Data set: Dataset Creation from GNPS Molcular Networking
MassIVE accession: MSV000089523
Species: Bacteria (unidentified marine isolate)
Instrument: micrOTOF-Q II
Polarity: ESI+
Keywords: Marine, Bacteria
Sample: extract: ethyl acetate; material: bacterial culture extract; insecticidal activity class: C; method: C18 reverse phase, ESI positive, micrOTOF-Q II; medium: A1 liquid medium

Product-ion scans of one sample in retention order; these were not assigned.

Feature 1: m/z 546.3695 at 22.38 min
mz 103.050 rel 69
mz 115.046 rel 40
mz 133.084 rel 46
mz 256.132 rel 43
mz 291.186 rel 51
mz 295.000 rel 47
mz 297.151 rel 72
mz 307.164 rel 39
mz 313.267 rel 39
mz 317.244 rel 100
mz 323.157 rel 51
mz 327.210 rel 41
mz 350.107 rel 50
mz 371.224 rel 49
mz 397.248 rel 45
mz 415.115 rel 42
mz 415.271 rel 46
mz 459.258 rel 56
mz 460.286 rel 61
mz 503.329 rel 46
mz 543.474 rel 69
mz 544.333 rel 93

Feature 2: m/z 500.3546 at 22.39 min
mz 95.043 rel 7
mz 98.982 rel 17
mz 112.019 rel 7
mz 128.065 rel 7
mz 133.085 rel 8
mz 263.162 rel 28
mz 273.139 rel 32
mz 290.183 rel 8
mz 327.284 rel 54
mz 328.294 rel 19
mz 355.296 rel 35
mz 356.277 rel 100
mz 357.292 rel 17
mz 371.219 rel 10
mz 373.302 rel 17
mz 463.265 rel 9
mz 465.329 rel 16
mz 472.370 rel 28
mz 482.361 rel 74
mz 483.345 rel 20
mz 484.358 rel 21
mz 498.349 rel 10

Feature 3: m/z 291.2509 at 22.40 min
mz 89.054 rel 100
mz 91.052 rel 73
mz 105.027 rel 69
mz 130.070 rel 86
mz 168.077 rel 73
mz 271.217 rel 80
mz 276.003 rel 16
mz 276.089 rel 51
mz 289.151 rel 96

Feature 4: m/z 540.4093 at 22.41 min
mz 91.049 rel 15
mz 99.077 rel 25
mz 105.061 rel 15
mz 115.076 rel 32
mz 123.075 rel 15
mz 153.143 rel 17
mz 157.117 rel 26
mz 270.026 rel 30
mz 287.153 rel 24
mz 292.056 rel 40
mz 363.274 rel 18
mz 390.187 rel 19
mz 396.258 rel 16
mz 417.339 rel 16
mz 426.929 rel 15
mz 429.183 rel 54
mz 454.229 rel 19
mz 503.306 rel 16
mz 512.144 rel 32
mz 523.391 rel 70
mz 525.346 rel 18
mz 538.325 rel 100

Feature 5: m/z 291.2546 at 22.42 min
mz 93.065 rel 87
mz 107.081 rel 79
mz 113.957 rel 40
mz 149.087 rel 60
mz 179.013 rel 28
mz 253.726 rel 100
mz 274.140 rel 79
mz 275.226 rel 64
mz 289.246 rel 79

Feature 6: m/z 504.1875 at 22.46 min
mz 91.053 rel 3
mz 105.070 rel 3
mz 107.082 rel 4
mz 120.055 rel 2
mz 129.070 rel 2
mz 254.029 rel 2
mz 263.165 rel 2
mz 318.348 rel 1
mz 319.224 rel 2
mz 323.121 rel 2
mz 331.125 rel 2
mz 333.111 rel 2
mz 398.130 rel 3
mz 439.182 rel 2
mz 468.178 rel 3
mz 470.352 rel 2
mz 486.170 rel 16
mz 487.181 rel 9
mz 488.169 rel 3
mz 502.204 rel 2
mz 502.324 rel 2
mz 504.187 rel 100

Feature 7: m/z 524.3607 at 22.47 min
mz 91.053 rel 12
mz 95.046 rel 8
mz 105.072 rel 8
mz 120.086 rel 8
mz 273.215 rel 11
mz 283.170 rel 13
mz 291.185 rel 7
mz 327.197 rel 15
mz 331.116 rel 7
mz 340.101 rel 7
mz 348.133 rel 8
mz 354.221 rel 10
mz 381.168 rel 8
mz 382.170 rel 7
mz 397.251 rel 8
mz 415.246 rel 15
mz 416.264 rel 7
mz 455.333 rel 7
mz 459.289 rel 13
mz 521.262 rel 9
mz 522.344 rel 100
mz 522.535 rel 7

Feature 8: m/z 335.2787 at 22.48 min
mz 95.084 rel 100
mz 97.112 rel 40
mz 101.011 rel 40
mz 110.053 rel 56
mz 113.009 rel 51
mz 114.079 rel 58
mz 118.064 rel 40
mz 136.104 rel 44
mz 141.113 rel 45
mz 271.205 rel 43
mz 279.168 rel 33
mz 287.119 rel 54
mz 288.198 rel 34
mz 291.180 rel 36
mz 293.214 rel 31
mz 295.970 rel 48
mz 302.223 rel 54
mz 305.223 rel 53
mz 319.284 rel 37
mz 321.039 rel 30
mz 331.664 rel 33
mz 333.194 rel 37

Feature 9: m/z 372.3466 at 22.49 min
mz 105.067 rel 11
mz 106.087 rel 7
mz 107.111 rel 5
mz 111.042 rel 6
mz 130.043 rel 5
mz 273.174 rel 6
mz 277.192 rel 8
mz 281.224 rel 5
mz 288.166 rel 5
mz 294.050 rel 6
mz 311.128 rel 5
mz 311.297 rel 41
mz 312.301 rel 12
mz 313.223 rel 6
mz 317.211 rel 4
mz 324.318 rel 6
mz 325.328 rel 49
mz 337.177 rel 5
mz 353.128 rel 6
mz 370.223 rel 6
mz 370.385 rel 73
mz 372.348 rel 100

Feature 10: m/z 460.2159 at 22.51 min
mz 105.069 rel 4
mz 109.066 rel 3
mz 117.064 rel 2
mz 119.081 rel 2
mz 124.109 rel 2
mz 145.113 rel 2
mz 165.026 rel 1
mz 176.147 rel 2
mz 265.182 rel 4
mz 272.035 rel 2
mz 291.234 rel 1
mz 302.131 rel 2
mz 363.315 rel 2
mz 403.181 rel 2
mz 414.297 rel 2
mz 423.342 rel 2
mz 428.167 rel 2
mz 442.211 rel 4
mz 443.331 rel 2
mz 457.343 rel 3
mz 458.355 rel 2
mz 460.214 rel 100

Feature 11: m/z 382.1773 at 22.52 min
mz 97.055 rel 5
mz 105.067 rel 6
mz 126.052 rel 6
mz 168.151 rel 5
mz 255.077 rel 6
mz 261.104 rel 12
mz 262.111 rel 22
mz 279.111 rel 14
mz 280.192 rel 6
mz 303.273 rel 6
mz 304.141 rel 10
mz 309.974 rel 5
mz 321.188 rel 6
mz 322.153 rel 100
mz 323.154 rel 26
mz 324.159 rel 6
mz 337.068 rel 10
mz 341.380 rel 6
mz 344.179 rel 5
mz 366.140 rel 5
mz 380.211 rel 4
mz 382.177 rel 31

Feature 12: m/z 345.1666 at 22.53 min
mz 91.050 rel 2
mz 95.047 rel 2
mz 100.069 rel 3
mz 111.080 rel 2
mz 115.048 rel 3
mz 141.058 rel 3
mz 175.011 rel 2
mz 257.103 rel 2
mz 262.962 rel 3
mz 283.264 rel 2
mz 285.000 rel 3
mz 285.098 rel 3
mz 286.111 rel 3
mz 287.231 rel 2
mz 291.196 rel 2
mz 302.096 rel 2
mz 309.226 rel 3
mz 327.076 rel 100
mz 328.085 rel 26
mz 328.224 rel 2
mz 329.243 rel 3
mz 345.166 rel 24
